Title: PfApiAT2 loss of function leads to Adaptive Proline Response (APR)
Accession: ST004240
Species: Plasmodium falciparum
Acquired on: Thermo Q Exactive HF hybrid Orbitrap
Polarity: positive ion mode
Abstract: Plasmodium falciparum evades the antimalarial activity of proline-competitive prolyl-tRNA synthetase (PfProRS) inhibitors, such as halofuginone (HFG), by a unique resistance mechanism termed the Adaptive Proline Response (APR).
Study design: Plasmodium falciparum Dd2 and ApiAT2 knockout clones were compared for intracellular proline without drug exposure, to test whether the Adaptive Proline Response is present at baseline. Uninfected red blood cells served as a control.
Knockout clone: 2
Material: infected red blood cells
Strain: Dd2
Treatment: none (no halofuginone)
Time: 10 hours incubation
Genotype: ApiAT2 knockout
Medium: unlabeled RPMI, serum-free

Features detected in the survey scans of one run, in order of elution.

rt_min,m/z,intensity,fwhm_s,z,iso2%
2.08,89.060,2.7e5,5,-,-
2.08,599.503,1.8e6,3,1,-
2.08,597.487,5.6e5,2,-,-
2.08,728.168,5.4e5,3,1,33
2.09,601.519,3.0e6,3,1,-
2.09,130.159,1.9e6,2,-,-
2.09,578.522,1.1e6,5,-,-
2.09,118.065,9.6e5,17,1,-
2.09,627.534,9.0e5,3,1,18
2.09,170.117,3.8e5,3,-,-
2.09,653.549,3.8e5,2,-,-
2.09,658.539,3.6e5,5,1,-
2.09,160.023,2.8e5,10,-,-
2.09,550.628,3.3e5,8,-,-
2.09,775.546,2.7e5,3,-,-
2.09,313.273,1.9e6,6,-,-
2.09,612.555,1.8e6,5,1,10
2.09,640.586,8.9e5,5,1,12
2.09,660.555,8.0e5,4,1,-
2.09,337.273,5.5e5,5,1,-
2.09,792.573,4.9e5,3,1,27
2.09,760.582,4.2e5,3,1,-
2.09,663.453,3.0e5,3,-,-
2.09,608.524,2.9e5,5,-,-
2.09,83.060,2.9e5,7,-,-
2.09,584.524,2.8e5,3,-,-
2.09,686.570,2.7e5,3,1,-
2.10,339.288,3.0e6,6,1,-
2.10,577.518,2.6e6,5,-,-
2.10,638.571,2.3e6,5,1,-
2.10,74.096,1.7e6,3,-,-
2.10,636.555,1.5e6,4,1,-
2.10,230.140,1.5e6,10,1,-
2.10,605.550,1.3e6,4,1,-
2.10,634.539,9.1e5,5,1,-
2.10,610.539,8.7e5,5,1,-
2.10,341.304,6.9e5,6,1,-
2.10,662.571,4.6e5,5,1,-
2.10,165.087,3.9e5,7,-,-
2.10,632.524,3.5e5,4,1,-
2.10,122.081,3.2e5,8,-,-
2.10,790.557,3.2e5,3,-,-
2.10,579.525,3.0e5,4,-,-
2.10,147.076,2.8e5,9,-,-
2.10,166.097,2.8e5,15,-,-
2.10,190.086,2.7e5,4,-,-
2.10,637.304,2.7e5,5,-,-
2.10,284.331,1.2e6,9,-,-
2.11,186.213,3.2e5,3,-,-
2.12,80.948,4.4e5,10,-,-
2.13,74.096,2.0e6,2,-,-
2.13,214.079,2.9e5,20,-,-
2.15,285.334,3.1e5,8,-,-
2.15,146.081,2.9e5,14,-,-
2.16,74.096,2.0e6,2,-,-
2.16,214.081,3.3e5,9,-,-
2.18,630.191,5.6e5,16,-,-
2.18,334.326,3.4e5,5,-,-
2.18,187.218,2.8e5,3,-,-
2.19,74.096,2.4e6,1,-,-
2.19,108.081,5.6e5,16,1,-
2.20,250.987,1.9e6,17,-,-
2.20,265.003,6.5e5,13,-,-
2.20,338.049,3.2e5,11,-,-
2.20,340.046,2.9e5,12,-,-
2.21,186.213,3.1e5,4,-,-
2.22,102.128,7.3e5,4,-,-
2.25,102.128,9.1e5,5,-,-
2.26,186.218,4.2e5,2,-,-
2.28,487.297,8.0e5,13,1,-
2.33,504.323,1.7e6,11,1,-
2.34,532.355,6.4e5,9,-,-
2.35,666.131,8.0e5,24,-,-
2.37,74.352,4.6e5,5,-,-
2.37,250.177,4.1e5,7,-,-
2.38,256.227,7.5e5,9,1,-
2.38,273.253,6.2e5,8,-,-
2.38,118.065,6.1e5,6,-,-
2.38,230.202,2.7e5,8,-,-
2.39,211.169,2.7e6,8,1,1
2.39,193.159,2.3e6,8,1,-
2.39,175.148,1.2e6,8,1,-
2.41,74.352,5.9e5,3,-,-
2.41,74.096,3.0e6,13,-,-
2.41,197.153,8.7e5,7,-,-
2.41,179.143,7.1e5,7,-,-
2.41,123.081,3.9e5,28,-,-
2.42,244.190,1.8e6,7,1,-
2.42,95.086,2.7e5,9,-,-
2.43,215.183,9.1e5,8,-,-
2.43,226.180,3.2e6,7,1,-
2.43,200.164,1.1e6,9,1,-
2.43,161.132,3.8e5,7,-,-
2.44,698.213,1.0e6,31,-,-
2.45,207.159,4.9e5,10,1,-
2.46,130.159,4.7e5,3,-,-
2.46,186.149,3.5e5,11,-,-
2.46,699.207,8.2e5,31,-,-
2.46,74.352,7.9e5,3,-,-
2.46,74.463,2.9e5,2,-,-
2.46,74.351,2.9e5,3,-,-
2.47,697.209,2.3e6,32,-,-
2.49,74.352,8.2e5,1,-,-
2.50,118.065,6.0e5,13,-,-
2.51,674.133,1.2e6,30,1,-
2.51,700.210,3.7e5,30,-,-
2.51,74.463,3.0e5,6,-,-
2.52,130.159,5.7e5,3,-,-
2.57,630.191,9.8e5,8,1,-
2.57,172.133,4.7e5,15,-,-
2.57,683.194,4.0e5,9,1,-
2.58,127.050,4.9e5,3,-,-
2.58,361.138,3.1e5,14,-,-
2.59,130.159,6.3e5,5,-,-
2.59,217.199,5.1e5,14,-,-
2.61,108.081,5.5e5,3,-,-
2.62,127.050,5.1e5,3,-,-
2.62,125.090,3.9e5,79,-,-
2.63,181.158,3.5e5,13,1,-
2.64,118.065,5.6e5,2,-,-
2.64,199.169,3.0e5,12,-,-
2.64,74.352,7.1e5,4,-,-
2.64,251.185,4.2e5,18,-,-
2.64,355.063,3.5e5,11,-,-
2.65,158.027,3.2e6,1,-,-
2.65,74.096,1.8e6,2,-,-
2.66,676.131,4.1e5,28,-,-
2.67,108.081,5.7e5,6,-,-
2.68,74.352,8.0e5,2,-,-
2.70,74.352,1.0e6,2,-,-
2.70,74.351,4.5e5,3,-,-
2.70,74.463,3.6e5,2,-,-
2.72,74.096,1.8e6,3,-,-
2.72,72.460,2.8e5,2,-,-
2.74,74.463,3.7e5,2,-,-
2.74,74.352,1.2e6,3,-,-
2.75,74.463,5.5e5,1,-,-
2.76,690.106,3.5e5,2,1,-
2.76,144.982,2.9e5,1,-,-
2.79,74.463,5.3e5,4,-,-
2.79,668.187,8.0e5,23,-,-
2.79,118.065,6.3e5,26,-,-
2.82,74.096,8.1e5,2,-,-
2.82,656.156,2.7e5,23,-,-
2.83,619.184,1.1e6,21,1,-
2.83,74.574,4.2e5,16,-,-
2.84,655.153,1.3e6,25,-,-
2.86,615.184,2.2e6,20,-,-
2.86,74.352,1.5e6,7,-,-
2.86,673.182,9.4e5,26,-,-
2.86,74.463,5.5e5,3,-,-
2.86,72.460,4.2e5,11,-,-
2.86,665.167,3.2e5,13,-,-
2.87,667.183,2.1e6,24,-,-
2.87,657.202,4.9e5,14,1,-
2.89,74.096,9.0e5,5,-,-
2.89,74.352,1.4e6,3,-,-
2.89,74.463,5.0e5,2,-,-
2.90,650.157,6.7e5,21,-,-
2.92,74.463,4.9e5,8,-,-
2.92,108.081,4.8e5,7,-,-
2.93,74.574,3.7e5,10,-,-
2.94,108.081,4.9e5,1,-,-
2.95,74.574,3.2e5,2,-,-
2.96,123.081,2.9e5,1,-,-
2.96,108.081,6.3e5,2,-,-
2.99,74.463,4.1e5,2,-,-
2.99,74.351,4.5e5,1,-,-
3.00,668.146,1.1e6,31,-,-
3.00,74.352,1.3e6,3,-,-
3.00,72.460,3.3e5,1,-,-
3.02,113.035,9.6e5,2,-,-
3.04,631.161,2.7e5,21,-,-
3.05,127.050,1.0e6,3,-,-
3.06,74.352,8.4e5,3,-,-
3.06,108.081,8.2e5,6,-,-
3.06,667.139,9.4e5,26,-,-
3.07,74.096,1.6e6,10,-,-
3.08,130.159,7.1e5,7,-,-
3.10,127.050,1.5e6,3,-,-
3.10,651.144,2.8e6,20,-,-
3.10,666.131,7.3e5,16,-,-
3.10,74.352,6.6e5,7,-,-
3.10,123.081,3.2e5,14,-,-
3.12,108.081,9.2e5,2,-,-
3.12,74.096,1.9e6,3,-,-
3.12,108.081,1.1e6,2,-,-
3.13,268.100,2.9e5,11,-,-
3.14,130.159,7.8e5,3,-,-
3.15,120.045,1.4e6,11,-,-
3.16,127.050,1.6e6,8,-,-
3.16,267.097,1.9e6,12,-,-
3.18,74.096,1.5e6,2,-,-
3.20,186.213,3.1e5,8,-,-
3.22,130.159,1.3e6,3,-,-
3.23,192.051,2.5e6,14,-,-
3.23,118.065,6.8e5,10,-,-
3.26,74.096,1.8e6,2,-,-
3.27,186.230,2.9e5,7,-,-
3.28,108.081,1.4e6,5,-,-
3.28,130.159,1.0e6,4,-,-
3.28,673.696,2.9e5,25,-,-
3.30,123.081,3.2e5,16,-,-
3.33,685.173,1.3e6,13,-,-
3.33,220.118,6.7e5,23,1,-
3.34,74.096,1.8e6,2,-,-
3.34,245.076,6.5e5,20,-,-
3.35,632.170,2.4e6,14,1,10
3.35,686.176,5.0e5,11,-,-
3.35,687.171,4.2e5,13,-,-
3.35,186.230,3.0e5,2,-,-
3.35,130.159,1.2e6,4,-,-
3.36,186.213,4.0e5,16,-,-
3.36,347.123,1.0e6,21,-,-
3.37,108.081,1.4e6,3,-,-
3.37,186.214,2.9e5,2,-,-
3.39,114.092,1.3e6,4,-,-
3.41,108.081,1.5e6,2,-,-
3.41,250.987,1.6e6,61,-,-
3.41,186.230,3.1e5,8,-,-
3.42,212.164,1.5e6,29,-,-
3.42,108.081,1.5e6,1,-,-
3.42,674.198,2.7e5,17,-,-
3.47,130.159,1.3e6,5,-,-
3.48,114.092,2.1e6,13,-,-
3.48,113.035,1.2e6,5,-,-
3.48,144.065,3.6e5,20,-,-
3.48,108.081,1.6e6,2,-,-
3.48,186.213,3.9e5,9,-,-
3.50,74.096,1.7e6,3,-,-
3.52,186.230,3.4e5,7,-,-
3.52,108.081,1.6e6,3,-,-
3.53,80.049,9.2e5,2,-,-
3.53,208.064,6.6e5,19,-,-
3.53,186.214,4.2e5,10,-,-
3.54,732.182,5.5e5,14,-,-
3.54,130.159,1.5e6,6,-,-
3.54,733.177,4.9e5,12,-,-
3.55,186.230,3.9e5,5,-,-
3.58,679.178,9.3e5,13,1,-
3.58,186.218,8.1e5,3,-,-
3.58,123.081,3.8e5,32,-,-
3.59,731.179,1.2e6,13,-,-
3.59,678.175,2.3e6,13,-,-
3.59,186.213,4.9e5,6,-,-
3.60,186.213,5.3e5,9,-,-
3.60,714.152,3.4e5,14,-,-
3.62,74.096,2.2e6,4,-,-
3.62,108.081,1.7e6,3,-,-
3.62,186.230,4.2e5,5,-,-
3.64,130.159,1.9e6,6,-,-
3.64,138.055,2.7e5,15,-,-
3.64,74.096,1.9e6,2,-,-
3.64,187.218,2.8e5,6,-,-
3.66,114.092,1.7e6,4,-,-
3.68,81.053,7.6e5,6,-,-
3.71,108.081,1.9e6,5,-,-
3.71,74.096,2.2e6,3,-,-
3.72,123.056,2.4e6,2,-,-
3.73,108.081,1.9e6,1,-,-
3.75,108.081,2.0e6,2,-,-
3.75,186.214,6.1e5,9,-,-
3.76,124.039,2.5e6,5,-,-
3.76,74.096,2.1e6,2,-,-
3.77,74.096,2.2e6,1,-,-
3.77,80.948,3.6e5,39,-,-
3.78,186.213,6.8e5,11,-,-
3.78,700.171,6.7e5,9,-,-
3.78,186.230,5.5e5,9,-,-
3.78,170.081,5.4e5,18,-,-
3.78,187.218,3.6e5,5,-,-
3.78,716.435,3.2e5,7,1,-
3.78,342.043,2.8e5,3,-,-
3.79,100.076,3.9e5,17,-,-
3.80,662.201,3.2e5,9,1,-
3.80,717.199,1.8e6,10,1,35
3.80,187.218,3.4e5,2,-,-
3.82,665.200,1.9e6,10,1,-
3.82,699.164,6.0e5,8,-,-
3.82,720.200,2.7e5,9,1,-
3.82,108.081,2.1e6,3,-,-
3.82,187.218,3.5e5,3,-,-
3.83,186.230,5.2e5,3,-,-
3.83,74.096,2.0e6,2,-,-
3.86,74.096,2.0e6,2,-,-
3.86,80.948,3.4e5,3,-,-
3.87,108.081,2.3e6,3,-,-
3.87,118.065,7.4e5,40,-,-
3.88,80.948,4.0e5,1,-,-
3.88,80.049,2.6e6,3,-,-
3.88,654.131,1.0e6,12,1,40
3.89,671.155,3.9e5,11,-,-
3.89,108.081,2.6e6,1,-,-
3.89,618.155,1.8e6,12,1,10
3.89,265.003,5.6e5,68,-,-
3.89,760.461,4.3e5,13,-,-
3.89,187.218,4.0e5,2,-,-
3.89,664.161,3.8e5,11,-,-
3.91,187.218,3.6e5,2,-,-
3.91,74.096,3.1e6,3,-,-
3.91,652.152,1.8e6,1,-,-
3.91,651.144,9.1e5,1,-,-
3.91,697.209,8.4e5,1,1,-
3.91,614.180,8.3e5,1,1,-
3.91,102.128,4.8e5,61,-,-
3.91,113.035,4.7e5,1,-,-
3.91,667.139,3.7e5,1,1,-
3.91,667.185,3.3e5,1,1,-
3.91,104.107,3.0e5,1,-,-
3.91,666.131,2.7e5,1,-,-
3.92,108.081,2.2e6,1,-,-
3.94,151.096,1.4e6,18,-,-
3.94,80.948,4.1e5,5,-,-
3.95,186.213,7.7e5,9,-,-
3.95,334.326,3.7e5,6,-,-
3.96,74.096,1.7e6,2,-,-
3.96,107.070,2.8e5,63,-,-
3.96,108.081,2.5e6,4,-,-
3.96,123.056,2.0e6,2,-,-
3.97,187.218,3.8e5,3,-,-
3.98,612.373,3.3e5,11,-,-
3.99,338.341,1.0e6,1,1,-
3.99,339.288,4.3e5,1,-,-
4.01,194.067,2.9e6,21,1,-
4.02,187.218,4.6e5,3,-,-
4.03,108.081,2.8e6,2,-,-
4.05,74.096,2.1e6,2,-,-
4.06,187.218,4.3e5,2,-,-
4.07,186.213,1.0e6,13,-,-
4.07,80.948,4.2e5,6,-,-
4.08,139.050,6.0e5,12,-,-
4.08,121.040,5.6e5,13,-,-
4.09,108.081,3.0e6,3,-,-
4.09,104.107,2.8e5,5,-,-
4.10,74.096,2.5e6,4,-,-
4.11,703.184,1.1e6,7,1,39
4.12,686.157,4.1e5,7,1,43
4.12,648.164,3.8e5,10,1,-
4.12,685.148,3.7e5,7,-,-
4.14,74.096,2.2e6,2,-,-
4.16,108.081,3.0e6,5,-,-
4.16,187.218,5.1e5,7,-,-
4.17,74.096,2.6e6,4,-,-
4.20,108.081,3.0e6,2,-,-
4.22,314.091,2.7e6,13,-,-
4.22,298.096,2.1e6,13,1,-
4.22,186.213,1.7e6,15,-,-
4.22,196.169,1.6e6,291,-,-
4.22,186.213,1.5e6,9,-,-
4.22,214.180,1.5e6,18,1,-
4.22,338.049,1.5e6,1,-,-
4.22,340.046,1.2e6,1,-,-
4.22,334.293,1.1e6,14,-,-
4.22,446.053,9.2e5,1,-,-
4.22,336.052,8.8e5,1,-,-
4.22,118.065,8.7e5,22,-,-
4.22,187.218,8.5e5,3,-,-
4.22,444.056,7.1e5,1,-,-
4.22,186.233,6.5e5,4,-,-
4.22,334.326,6.3e5,3,-,-
4.22,342.043,6.0e5,1,-,-
4.22,656.399,5.1e5,6,1,-
4.22,334.337,4.9e5,3,-,-
4.22,448.050,4.9e5,3,-,-
4.22,179.040,4.6e5,1,-,-
4.22,711.068,4.5e5,1,-,-
4.22,715.062,4.3e5,1,-,-
4.22,334.283,4.2e5,25,-,-
4.22,177.043,4.1e5,1,-,-
4.22,393.050,4.0e5,1,-,-
4.22,114.092,3.9e5,10,-,-
4.22,391.053,3.8e5,1,-,-
4.22,146.980,3.8e5,6,-,-
4.22,499.056,3.6e5,3,-,-
4.22,713.065,3.4e5,2,-,-
4.22,442.059,3.3e5,1,-,-
4.22,136.061,3.3e5,1,-,-
4.22,362.341,3.1e5,4,-,-
4.22,335.334,2.9e5,8,-,-
4.22,497.059,2.9e5,2,-,-
4.22,285.046,2.7e5,1,-,-
4.22,550.628,2.7e5,2,-,-
4.23,186.236,2.8e5,5,-,-
4.25,80.948,5.9e5,42,-,-
4.29,86.095,3.2e5,7,-,-
4.29,334.337,3.1e5,2,-,-
4.30,217.104,5.9e5,15,-,-
4.30,89.060,3.8e5,16,-,-
4.30,133.086,2.8e5,14,-,-
4.34,186.205,2.8e5,5,-,-
4.34,671.176,5.1e5,11,-,-
4.35,186.214,1.4e6,6,-,-
4.35,86.096,3.2e5,9,-,-
4.35,334.337,3.1e5,2,-,-
4.37,651.144,1.2e6,6,-,-
4.37,652.150,9.7e5,15,-,-
4.37,338.341,5.9e5,1,1,-
4.37,697.209,3.8e5,12,1,31
4.37,653.141,3.7e5,4,-,-
4.37,315.095,3.1e5,12,-,-
